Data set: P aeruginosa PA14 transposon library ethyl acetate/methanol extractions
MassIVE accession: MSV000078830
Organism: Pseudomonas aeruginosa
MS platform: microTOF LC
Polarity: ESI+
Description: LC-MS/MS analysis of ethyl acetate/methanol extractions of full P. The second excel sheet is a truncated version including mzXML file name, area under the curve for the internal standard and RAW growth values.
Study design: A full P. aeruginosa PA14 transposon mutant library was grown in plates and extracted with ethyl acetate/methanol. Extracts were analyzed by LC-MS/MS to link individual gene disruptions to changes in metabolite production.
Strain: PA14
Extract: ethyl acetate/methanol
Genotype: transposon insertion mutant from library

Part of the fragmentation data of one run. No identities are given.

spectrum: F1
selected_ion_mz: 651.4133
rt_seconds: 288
mass/charge	RA (%)
293.124	21.52
239.095	17.10
213.075	8.11
171.140	61.38
153.129	100.00
153.062	7.23
123.077	6.88
109.107	6.88
97.063	8.64
85.029	10.05

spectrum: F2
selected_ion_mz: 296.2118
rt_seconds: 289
mass/charge	RA (%)
210.093	52.49
198.088	15.71
197.083	13.92
196.079	17.10
185.086	22.47
184.075	49.89
183.074	22.27
173.082	15.71
172.077	63.24
159.070	100.00

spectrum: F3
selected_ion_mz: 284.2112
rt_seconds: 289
mass/charge	RA (%)
202.086	6.44
201.080	6.88
200.072	8.46
188.072	8.46
187.063	6.14
186.056	100.00
176.069	5.91
175.063	30.00
159.069	8.53
146.062	9.13

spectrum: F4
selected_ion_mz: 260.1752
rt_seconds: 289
mass/charge	RA (%)
258.150	11.74
203.087	9.47
188.070	12.50
186.058	10.60
176.066	12.12
175.065	100.00
174.059	11.36
147.069	33.71
146.061	19.70
130.066	14.01

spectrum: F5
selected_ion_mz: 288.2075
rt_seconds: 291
mass/charge	RA (%)
286.183	100.00
202.090	7.96
188.073	28.53
187.056	10.62
186.057	93.72
176.067	11.20
175.064	85.54
174.057	6.71
147.069	11.92
146.062	14.76

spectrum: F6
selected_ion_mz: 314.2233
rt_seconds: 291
mass/charge	RA (%)
312.237	82.21
189.075	20.04
188.073	20.95
175.064	100.00
174.054	28.92
172.079	67.88
162.055	26.41
160.070	21.40
159.070	53.73
146.060	28.23

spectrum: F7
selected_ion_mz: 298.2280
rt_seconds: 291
mass/charge	RA (%)
296.204	22.01
198.092	17.40
186.094	22.81
185.086	56.02
184.078	100.00
174.084	11.20
173.082	11.60
172.077	76.60
160.075	13.61
159.069	87.19

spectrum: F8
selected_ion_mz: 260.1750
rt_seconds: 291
mass/charge	RA (%)
230.118	17.41
188.070	12.94
186.045	17.41
182.992	18.91
176.068	29.84
175.065	100.00
172.080	11.44
154.946	13.93
147.067	38.82
146.059	19.91

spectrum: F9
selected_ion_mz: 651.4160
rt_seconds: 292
mass/charge	RA (%)
293.128	10.63
275.108	23.50
239.095	10.33
189.151	14.53
171.139	100.00
171.069	9.13
154.133	11.38
153.129	84.28
135.118	28.15
129.058	8.23

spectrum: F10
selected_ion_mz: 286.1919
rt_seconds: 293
mass/charge	RA (%)
202.089	7.02
200.072	10.53
188.072	13.19
187.058	10.53
186.057	100.00
176.067	7.62
175.065	36.56
174.058	7.27
147.068	10.26
146.061	8.94

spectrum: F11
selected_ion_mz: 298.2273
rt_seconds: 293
mass/charge	RA (%)
296.201	18.96
214.118	10.63
210.096	12.35
186.088	14.94
185.083	58.76
184.078	82.61
173.083	9.77
172.075	39.09
160.073	22.85
159.070	100.00

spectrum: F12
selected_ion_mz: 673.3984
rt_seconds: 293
mass/charge	RA (%)
527.319	43.56
504.261	18.46
503.249	20.66
423.341	15.87
382.270	14.39
381.261	100.00
333.125	14.39
315.108	98.91
211.136	17.35
169.050	13.65

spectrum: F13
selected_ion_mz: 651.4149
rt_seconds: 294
mass/charge	RA (%)
293.126	11.68
239.091	16.66
189.144	11.11
172.139	7.84
171.139	74.37
154.137	8.12
153.128	100.00
135.117	35.33
107.086	9.97
85.030	10.40

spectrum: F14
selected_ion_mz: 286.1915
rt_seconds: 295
mass/charge	RA (%)
202.089	6.65
201.079	5.20
200.072	6.70
189.075	5.89
188.071	16.76
187.059	9.14
186.057	100.00
175.065	45.58
174.055	8.13
146.062	13.56

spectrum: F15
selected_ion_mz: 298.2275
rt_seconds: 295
mass/charge	RA (%)
296.205	22.23
198.094	19.07
187.095	9.03
186.091	13.32
185.085	45.61
184.077	100.00
173.086	18.74
172.078	68.77
168.081	16.37
159.070	66.38

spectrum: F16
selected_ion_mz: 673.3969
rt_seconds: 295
mass/charge	RA (%)
528.323	22.96
527.323	53.84
503.244	34.92
382.262	32.78
381.262	100.00
357.187	14.84
316.112	12.44
315.105	72.04
211.135	22.73
169.045	13.40

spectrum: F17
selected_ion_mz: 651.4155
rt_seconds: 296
mass/charge	RA (%)
275.115	10.28
239.095	8.97
189.152	6.76
172.139	8.07
171.140	83.94
154.130	12.61
153.129	100.00
135.117	22.03
129.055	5.65
85.028	5.77

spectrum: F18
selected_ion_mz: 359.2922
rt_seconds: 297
mass/charge	RA (%)
171.140	15.01
153.128	100.00
135.117	32.67
109.104	7.51
107.089	13.68
97.063	19.87
93.074	16.55
85.063	7.51
79.053	8.39
69.070	7.73

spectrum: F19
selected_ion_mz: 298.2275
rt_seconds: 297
mass/charge	RA (%)
296.202	8.64
199.099	7.10
186.091	15.38
185.083	60.23
184.077	74.58
173.081	7.10
172.078	50.03
168.083	19.02
160.069	7.01
159.069	100.00

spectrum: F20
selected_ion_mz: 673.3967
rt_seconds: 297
mass/charge	RA (%)
528.310	12.63
527.322	30.05
503.246	34.24
382.270	18.14
381.262	100.00
357.189	15.24
333.118	12.34
315.105	84.06
211.138	17.71
169.046	10.60

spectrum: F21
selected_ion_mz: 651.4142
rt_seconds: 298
mass/charge	RA (%)
293.127	4.20
239.093	14.65
189.148	14.16
172.142	10.09
171.139	79.10
154.134	8.76
153.129	100.00
153.057	4.43
135.119	20.09
83.048	5.93

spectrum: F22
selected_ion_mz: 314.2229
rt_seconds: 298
mass/charge	RA (%)
312.232	100.00
188.073	52.44
186.085	16.06
184.075	22.36
176.069	28.25
175.067	56.11
174.054	23.78
172.077	50.83
159.070	61.19
146.062	16.06

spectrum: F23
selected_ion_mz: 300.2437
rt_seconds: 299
mass/charge	RA (%)
298.219	100.00
198.092	3.62
186.090	11.75
185.085	28.31
184.076	49.59
173.082	11.79
172.077	33.26
168.081	8.76
160.073	9.29
159.069	56.45

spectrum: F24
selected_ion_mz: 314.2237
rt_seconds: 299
mass/charge	RA (%)
312.232	100.00
188.069	20.72
186.086	13.03
184.076	19.48
176.067	24.34
175.063	49.71
174.056	18.01
172.077	33.29
159.070	46.21
146.061	19.48

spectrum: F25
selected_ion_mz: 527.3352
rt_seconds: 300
mass/charge	RA (%)
382.260	19.55
381.259	64.23
358.184	31.29
357.193	100.00
334.288	16.20
286.180	17.87
252.174	16.20
242.164	18.99
211.131	94.95
193.156	15.65

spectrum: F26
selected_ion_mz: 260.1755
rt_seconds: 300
mass/charge	RA (%)
258.161	12.69
207.066	12.18
189.077	21.82
188.070	14.72
186.055	23.86
176.068	22.34
175.064	100.00
162.063	12.18
147.072	20.81
146.064	13.71

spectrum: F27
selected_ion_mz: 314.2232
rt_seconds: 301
mass/charge	RA (%)
312.235	100.00
198.092	14.53
188.073	38.55
176.070	16.43
175.064	66.45
174.056	16.25
172.077	44.43
160.076	14.98
159.069	81.30
146.062	29.06

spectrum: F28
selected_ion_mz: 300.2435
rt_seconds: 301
mass/charge	RA (%)
298.219	100.00
198.088	6.69
186.088	8.35
185.086	25.51
184.078	40.38
173.082	6.69
172.075	21.02
168.084	4.55
160.074	4.93
159.069	35.95

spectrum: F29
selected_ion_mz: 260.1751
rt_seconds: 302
mass/charge	RA (%)
258.149	8.17
204.124	12.76
188.069	48.50
186.057	18.89
176.071	43.90
175.065	100.00
174.059	21.44
146.059	19.91
133.052	16.85
118.065	14.80

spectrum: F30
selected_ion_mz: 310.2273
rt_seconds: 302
mass/charge	RA (%)
224.105	15.06
198.093	16.10
188.066	19.86
186.095	22.95
185.078	15.41
184.075	29.10
175.061	33.57
174.059	23.29
172.078	100.00
159.068	87.30

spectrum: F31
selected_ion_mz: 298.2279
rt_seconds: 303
mass/charge	RA (%)
199.101	5.07
198.095	8.44
186.091	29.15
185.084	71.74
184.077	100.00
173.085	10.30
172.077	44.86
168.083	21.35
160.078	9.64
159.070	55.61

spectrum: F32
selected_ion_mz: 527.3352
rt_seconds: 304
mass/charge	RA (%)
510.121	15.52
495.032	15.10
491.663	19.59
481.372	15.92
382.264	25.32
381.263	97.16
359.192	15.92
357.188	100.00
211.128	69.01
169.050	33.47

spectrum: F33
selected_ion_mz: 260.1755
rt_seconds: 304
mass/charge	RA (%)
233.106	8.30
223.038	12.27
189.086	8.30
188.074	29.23
186.057	19.13
176.070	10.11
175.065	100.00
173.077	7.58
147.067	14.81
146.063	27.80

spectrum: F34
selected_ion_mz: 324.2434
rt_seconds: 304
mass/charge	RA (%)
286.714	19.78
255.169	18.71
199.099	40.64
198.090	94.67
185.075	20.32
184.079	80.75
173.089	27.81
172.078	100.00
160.080	76.46
159.065	45.45

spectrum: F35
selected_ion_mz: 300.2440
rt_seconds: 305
mass/charge	RA (%)
298.220	100.00
198.092	3.84
186.091	15.74
185.085	36.07
184.077	60.62
173.082	10.75
172.078	38.06
168.084	5.74
160.074	10.83
159.070	62.13

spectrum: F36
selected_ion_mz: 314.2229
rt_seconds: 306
mass/charge	RA (%)
312.198	31.92
189.072	38.07
188.071	100.00
176.072	19.62
175.067	71.90
174.056	28.85
172.080	46.15
159.070	91.53
147.070	19.62
146.063	28.07

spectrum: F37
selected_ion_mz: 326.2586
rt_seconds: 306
mass/charge	RA (%)
324.235	100.00
199.096	11.61
198.092	41.92
186.097	8.49
185.084	14.58
184.080	16.99
173.086	23.51
172.078	64.71
160.076	7.50
159.070	49.13

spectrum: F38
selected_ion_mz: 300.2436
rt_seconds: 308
mass/charge	RA (%)
298.218	59.85
198.093	4.96
186.090	13.68
185.087	16.99
184.077	39.03
173.082	17.17
172.076	58.30
160.070	15.42
159.068	100.00
146.064	7.25

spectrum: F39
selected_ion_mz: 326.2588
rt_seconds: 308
mass/charge	RA (%)
324.235	100.00
199.099	15.92
198.094	45.39
187.093	10.03
185.082	27.38
184.083	34.87
173.082	13.85
172.080	75.91
160.078	17.04
159.069	42.53

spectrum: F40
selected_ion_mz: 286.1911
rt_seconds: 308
mass/charge	RA (%)
201.076	8.96
200.074	10.21
189.075	10.21
188.071	26.45
187.060	14.78
186.054	100.00
176.072	11.04
175.066	41.23
147.068	21.45
146.057	13.12

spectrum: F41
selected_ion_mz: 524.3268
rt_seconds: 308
mass/charge	RA (%)
452.942	19.36
382.267	22.12
381.267	61.77
357.190	82.96
245.116	20.28
237.110	17.52
211.133	100.00
171.137	15.21
153.127	20.74
153.009	14.75

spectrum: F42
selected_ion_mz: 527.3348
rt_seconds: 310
mass/charge	RA (%)
506.342	6.46
415.245	7.72
382.269	27.82
381.259	100.00
363.255	6.46
358.190	22.44
357.190	93.52
355.222	9.16
299.117	6.82
211.132	69.49

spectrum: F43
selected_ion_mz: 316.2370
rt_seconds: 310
mass/charge	RA (%)
314.214	100.00
298.215	14.81
188.069	16.66
186.092	42.28
175.065	37.03
172.076	23.44
162.061	13.88
160.074	13.88
159.068	31.78
146.062	17.28

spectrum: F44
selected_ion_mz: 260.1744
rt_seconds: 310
mass/charge	RA (%)
258.163	25.00
215.180	15.38
188.072	60.90
187.058	17.95
176.075	21.79
175.065	100.00
174.059	19.87
161.091	14.75
146.064	45.51
118.051	19.24

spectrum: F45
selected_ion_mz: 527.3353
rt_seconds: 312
mass/charge	RA (%)
382.271	9.81
381.263	100.00
358.193	15.19
357.186	68.07
313.100	6.92
211.132	84.60
199.066	8.46
187.058	8.46
179.030	6.73
169.054	8.46

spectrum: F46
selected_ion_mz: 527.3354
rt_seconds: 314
mass/charge	RA (%)
382.277	23.63
381.264	72.61
358.197	14.94
357.193	100.00
245.119	8.89
212.136	9.64
211.132	73.14
203.096	5.29
187.053	6.24
169.049	8.69

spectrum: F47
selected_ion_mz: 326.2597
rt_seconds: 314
mass/charge	RA (%)
324.235	100.00
199.099	10.13
198.092	35.13
185.082	27.79
184.077	20.91
183.065	10.78
173.083	25.65
172.078	86.24
160.075	12.45
159.070	28.16

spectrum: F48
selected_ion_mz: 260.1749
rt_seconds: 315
mass/charge	RA (%)
189.077	10.34
188.073	19.93
186.086	9.97
177.074	8.12
176.065	14.02
175.065	100.00
158.064	7.01
147.075	17.34
146.060	9.59
134.066	8.86

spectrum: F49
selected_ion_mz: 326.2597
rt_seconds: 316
mass/charge	RA (%)
324.232	100.00
199.096	8.74
198.093	36.68
186.090	14.68
185.084	20.26
184.078	28.58
183.070	13.02
173.083	27.52
172.078	78.51
159.068	50.95

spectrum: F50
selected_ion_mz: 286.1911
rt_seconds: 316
mass/charge	RA (%)
200.068	13.18
189.086	10.44
188.070	33.79
186.057	100.00
175.066	22.80
174.051	10.99
163.014	9.61
147.067	9.61
146.064	9.89
80.060	10.71

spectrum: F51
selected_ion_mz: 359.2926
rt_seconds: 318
mass/charge	RA (%)
172.139	11.85
171.140	22.83
154.132	28.32
153.130	100.00
136.121	14.45
135.117	66.75
109.102	17.92
107.084	22.25
97.064	15.32
94.078	11.27

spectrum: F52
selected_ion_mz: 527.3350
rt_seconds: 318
mass/charge	RA (%)
383.272	8.77
382.259	18.81
381.263	100.00
358.191	11.20
357.191	99.27
263.119	7.72
245.111	7.82
211.132	84.34
187.060	18.49
169.045	8.35

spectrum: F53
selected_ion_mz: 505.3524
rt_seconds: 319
mass/charge	RA (%)
173.144	2.72
172.138	3.42
171.140	44.97
154.136	6.92
153.130	100.00
136.122	3.26
135.118	23.43
111.116	5.67
109.103	4.93
95.082	7.42

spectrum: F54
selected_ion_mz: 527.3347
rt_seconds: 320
mass/charge	RA (%)
382.262	21.23
381.262	97.29
358.183	12.10
357.188	100.00
330.165	9.63
301.142	12.10
211.134	50.13
187.051	12.60
169.051	21.97
119.085	9.88

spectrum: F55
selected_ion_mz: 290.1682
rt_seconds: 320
mass/charge	RA (%)
288.198	100.00
227.093	8.45
189.089	5.63
188.069	7.75
187.058	10.57
175.069	30.05
172.080	5.63
159.067	5.63
147.068	6.10
146.064	7.04

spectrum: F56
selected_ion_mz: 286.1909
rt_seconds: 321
mass/charge	RA (%)
284.324	16.36
192.069	8.58
188.073	30.30
186.056	100.00
185.090	11.26
176.065	9.11
175.064	34.06
174.051	12.07
147.075	10.19
146.062	24.67

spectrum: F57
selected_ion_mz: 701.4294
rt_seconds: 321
mass/charge	RA (%)
556.350	18.18
555.346	32.80
503.243	25.32
410.298	27.27
409.290	100.00
333.113	17.20
316.106	36.36
315.106	85.39
211.136	17.20
169.044	16.23

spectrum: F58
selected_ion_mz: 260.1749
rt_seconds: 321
mass/charge	RA (%)
230.099	34.18
200.074	25.32
189.086	26.58
188.071	93.69
186.054	82.28
175.064	100.00
156.075	34.18
153.087	49.36
146.059	82.28
104.028	29.11

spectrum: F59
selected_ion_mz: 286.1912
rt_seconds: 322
mass/charge	RA (%)
202.098	6.65
188.075	13.11
187.058	16.83
186.056	100.00
185.169	6.85
175.064	42.07
174.057	9.20
147.067	7.43
121.097	5.68
118.058	6.07

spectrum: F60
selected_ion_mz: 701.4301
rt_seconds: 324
mass/charge	RA (%)
555.351	26.20
532.265	9.87
531.281	14.23
503.242	19.54
410.296	20.12
409.290	57.32
333.111	17.83
315.107	100.00
239.168	12.90
211.130	9.48

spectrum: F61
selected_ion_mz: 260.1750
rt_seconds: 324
mass/charge	RA (%)
202.089	13.02
200.128	13.60
189.078	36.67
187.049	20.11
176.067	11.83
175.062	100.00
163.038	15.97
147.076	28.99
146.065	19.52
133.064	20.11

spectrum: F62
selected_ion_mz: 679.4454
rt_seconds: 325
mass/charge	RA (%)
275.115	10.34
239.093	17.96
200.175	17.02
199.172	75.29
181.160	90.77
171.139	97.07
163.151	34.77
153.128	100.00
135.118	12.60
107.087	8.27

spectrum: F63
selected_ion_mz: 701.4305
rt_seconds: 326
mass/charge	RA (%)
555.344	40.19
553.321	9.07
504.249	12.15
503.257	22.52
410.299	14.58
409.292	100.00
333.112	14.91
315.106	71.33
239.158	11.34
211.131	13.12

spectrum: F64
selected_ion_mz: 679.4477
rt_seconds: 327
mass/charge	RA (%)
257.106	16.41
239.097	25.88
199.170	68.65
189.152	13.00
181.160	100.00
171.138	54.93
163.148	50.68
153.128	74.61
135.117	16.04
129.062	13.85

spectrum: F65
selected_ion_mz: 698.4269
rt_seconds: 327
mass/charge	RA (%)
555.348	51.76
537.232	26.17
503.254	21.51
419.232	23.84
409.294	100.00
373.247	26.17
315.110	62.21
281.118	19.76
199.171	27.91
142.999	20.35

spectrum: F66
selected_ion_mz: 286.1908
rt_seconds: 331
mass/charge	RA (%)
242.135	20.88
238.223	17.71
202.080	17.71
188.076	18.99
187.054	17.71
186.058	89.23
175.064	100.00
174.052	18.99
146.067	17.09
77.038	17.71

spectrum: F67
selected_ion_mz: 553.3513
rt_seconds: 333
mass/charge	RA (%)
409.294	54.64
408.283	25.23
407.270	70.61
385.229	63.06
358.199	25.23
357.192	100.00
309.209	25.23
302.044	31.12
235.095	24.38
211.134	68.95

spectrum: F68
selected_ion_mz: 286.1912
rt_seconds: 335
mass/charge	RA (%)
284.329	16.09
274.131	7.18
202.086	7.92
201.076	8.17
189.077	20.30
186.058	100.00
175.064	56.45
174.059	12.87
147.071	8.66
146.057	11.88

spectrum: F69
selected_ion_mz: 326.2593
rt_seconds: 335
mass/charge	RA (%)
271.121	26.54
255.944	30.08
203.100	23.89
203.033	30.97
187.102	25.65
186.100	36.27
185.088	57.51
184.079	54.86
172.078	100.00
159.071	55.73

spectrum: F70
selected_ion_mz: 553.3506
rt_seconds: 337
mass/charge	RA (%)
467.269	6.22
409.298	17.76
408.275	17.76
407.278	87.00
358.196	8.17
357.193	100.00
212.136	6.04
211.132	48.13
143.091	6.75
94.946	6.22

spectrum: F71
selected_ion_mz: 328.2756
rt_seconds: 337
mass/charge	RA (%)
326.400	13.42
326.252	100.00
246.108	11.11
233.077	11.49
188.071	13.79
185.083	13.42
184.077	37.94
172.078	32.18
170.104	11.49
159.069	47.51

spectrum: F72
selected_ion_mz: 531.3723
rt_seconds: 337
mass/charge	RA (%)
181.160	19.65
179.144	48.17
171.140	40.04
163.150	22.85
161.134	58.98
153.128	100.00
137.133	23.83
135.116	19.41
133.101	14.50
95.088	39.31

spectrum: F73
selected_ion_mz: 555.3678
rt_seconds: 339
mass/charge	RA (%)
553.332	100.00
409.301	47.44
408.281	29.30
407.272	22.32
386.214	23.72
385.221	41.40
357.193	44.16
239.164	22.79
237.136	24.64
211.134	64.62

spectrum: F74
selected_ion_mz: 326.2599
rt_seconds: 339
mass/charge	RA (%)
201.202	48.07
198.103	75.36
186.095	61.04
185.085	84.44
184.075	100.00
173.087	80.54
172.084	80.54
159.072	100.00
153.024	53.28
151.044	57.14

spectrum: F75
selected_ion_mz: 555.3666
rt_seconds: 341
mass/charge	RA (%)
553.343	14.34
411.307	15.27
410.294	14.64
409.295	100.00
407.287	24.93
385.221	13.71
357.190	73.86
239.162	22.13
211.131	38.94
187.064	17.76

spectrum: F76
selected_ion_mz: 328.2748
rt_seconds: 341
mass/charge	RA (%)
326.247	100.00
229.877	15.01
198.086	15.01
185.083	32.19
184.079	64.82
183.074	17.59
172.077	55.35
167.999	13.73
159.069	39.47
158.064	23.17

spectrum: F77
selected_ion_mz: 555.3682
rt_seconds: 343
mass/charge	RA (%)
410.292	32.87
409.301	47.20
385.216	15.03
357.187	100.00
349.157	13.99
239.160	23.78
212.142	16.79
211.129	50.00
187.060	17.13
169.050	23.44

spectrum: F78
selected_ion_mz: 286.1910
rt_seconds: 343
mass/charge	RA (%)
284.327	17.34
201.076	24.48
200.074	25.50
188.073	41.31
186.057	100.00
183.078	14.79
175.062	32.13
174.059	31.11
133.056	18.87
116.959	18.37

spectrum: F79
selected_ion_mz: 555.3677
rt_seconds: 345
mass/charge	RA (%)
524.998	13.03
475.300	10.30
410.295	32.41
409.289	100.00
385.218	23.64
357.191	55.44
239.162	34.85
225.118	10.60
211.135	56.05
169.050	10.00

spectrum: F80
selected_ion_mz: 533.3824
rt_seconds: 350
mass/charge	RA (%)
199.170	51.17
182.168	15.28
181.160	48.02
171.140	33.30
164.153	9.52
163.148	70.12
153.129	100.00
139.116	9.74
135.118	20.15
115.072	12.34

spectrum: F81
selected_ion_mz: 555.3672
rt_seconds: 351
mass/charge	RA (%)
410.289	22.20
409.295	100.00
385.221	43.63
358.194	19.38
357.186	89.27
340.325	10.97
239.166	21.68
211.132	76.27
187.049	9.95
169.048	19.90

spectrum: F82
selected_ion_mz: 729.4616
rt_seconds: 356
mass/charge	RA (%)
686.440	29.62
685.440	46.67
532.278	46.67
531.270	56.28
484.298	27.40
446.224	25.19
437.323	100.00
315.106	93.34
293.968	30.37
239.163	28.14

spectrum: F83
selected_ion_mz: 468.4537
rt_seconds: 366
mass/charge	RA (%)
369.355	14.83
368.352	100.00
366.860	11.67
328.320	10.72
325.341	15.45
312.290	22.08
311.299	41.97
285.195	9.47
239.149	8.51
85.069	17.98

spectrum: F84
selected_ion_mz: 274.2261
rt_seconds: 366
mass/charge	RA (%)
272.193	27.98
260.183	22.38
259.196	39.17
258.188	100.00
235.125	22.38
217.147	30.07
186.057	22.38
183.087	22.38
175.064	41.26
154.067	23.78

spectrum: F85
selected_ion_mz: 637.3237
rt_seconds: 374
mass/charge	RA (%)
582.246	21.09
581.240	100.00
525.180	30.88
469.115	13.85
394.094	10.93
393.088	24.78
338.027	12.32
337.025	47.02
239.046	12.83
147.119	18.93

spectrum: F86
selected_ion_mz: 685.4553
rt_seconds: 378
mass/charge	RA (%)
679.832	52.37
607.371	59.52
565.416	54.74
554.342	57.11
552.333	100.00
440.206	85.70
354.297	57.11
340.082	54.74
227.246	83.33
214.059	64.26

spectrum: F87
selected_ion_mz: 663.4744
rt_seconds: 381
mass/charge	RA (%)
607.397	25.93
553.344	12.10
552.334	17.53
551.334	55.57
496.270	22.72
495.267	100.00
440.199	10.37
439.203	32.10
383.135	19.01
327.073	13.33

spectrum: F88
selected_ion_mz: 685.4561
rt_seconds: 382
mass/charge	RA (%)
609.395	68.57
608.389	42.62
552.341	37.06
496.262	42.62
384.151	83.38
371.170	44.47
314.218	42.62
311.681	100.00
224.106	53.70

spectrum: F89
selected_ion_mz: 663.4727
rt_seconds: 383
mass/charge	RA (%)
608.395	10.41
607.394	37.18
552.330	25.44
551.327	80.18
496.270	36.79
495.266	100.00
440.199	11.76
439.205	73.39
384.145	9.63
383.138	30.64

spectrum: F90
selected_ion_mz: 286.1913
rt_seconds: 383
mass/charge	RA (%)
274.205	28.23
273.207	29.00
272.205	77.05
258.195	22.12
189.074	37.39
187.062	19.08
186.058	97.64
175.067	100.00
148.066	22.12
147.066	28.23

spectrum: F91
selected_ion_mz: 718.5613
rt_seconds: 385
mass/charge	RA (%)
578.515	20.43
577.522	100.00
437.504	10.08
325.204	7.90
308.303	8.72
305.244	7.90
251.164	12.26
239.233	9.27
109.107	11.17
95.082	12.26

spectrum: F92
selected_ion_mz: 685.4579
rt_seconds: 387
mass/charge	RA (%)
682.216	80.00
497.276	100.00
464.202	75.00
384.151	67.53
354.814	62.53
327.241	55.00
285.152	82.53
189.121	85.00
175.095	87.53
151.114	85.00

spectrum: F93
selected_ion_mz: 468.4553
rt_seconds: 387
mass/charge	RA (%)
394.336	5.37
369.356	14.32
368.681	5.37
368.355	100.00
365.275	7.16
337.244	5.57
329.331	8.55
328.327	9.34
312.289	14.71
311.293	46.12

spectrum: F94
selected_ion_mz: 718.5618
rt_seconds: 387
mass/charge	RA (%)
578.516	19.84
577.520	100.00
522.388	10.55
495.274	13.50
453.227	13.09
313.267	10.55
308.305	15.61
265.256	20.68
246.159	10.55
165.170	13.93

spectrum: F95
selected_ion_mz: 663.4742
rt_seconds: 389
mass/charge	RA (%)
607.385	16.48
552.334	16.48
551.328	69.87
497.267	9.17
496.272	22.56
495.268	100.00
440.205	21.68
439.204	48.46
383.143	27.51
327.073	8.92

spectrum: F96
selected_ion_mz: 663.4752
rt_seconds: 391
mass/charge	RA (%)
607.393	39.84
552.333	47.24
551.333	68.02
496.267	34.20
495.268	100.00
440.203	19.78
439.206	71.14
383.145	34.35
327.082	17.99
307.105	25.00

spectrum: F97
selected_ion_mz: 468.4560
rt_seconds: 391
mass/charge	RA (%)
424.285	6.71
369.359	24.30
368.351	100.00
355.329	6.48
329.319	6.48
328.327	8.10
313.302	6.95
312.302	14.59
311.387	6.95
311.293	40.28

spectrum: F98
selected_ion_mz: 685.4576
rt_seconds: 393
mass/charge	RA (%)
665.483	46.68
497.272	58.34
496.264	61.66
457.688	83.32
440.203	100.00
397.303	48.34
385.213	48.34
368.351	50.00
354.801	69.97
156.099	56.68

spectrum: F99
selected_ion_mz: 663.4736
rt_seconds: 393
mass/charge	RA (%)
608.391	15.93
607.391	20.56
552.335	13.46
551.329	59.52
496.264	24.35
495.265	100.00
440.208	14.90
439.203	57.03
384.141	7.09
383.145	22.40

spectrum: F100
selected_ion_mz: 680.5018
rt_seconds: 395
mass/charge	RA (%)
663.442	19.95
608.399	34.62
607.386	65.92
552.328	22.99
551.326	88.92
496.271	33.52
495.263	100.00
441.204	9.14
439.196	51.81
383.145	33.25
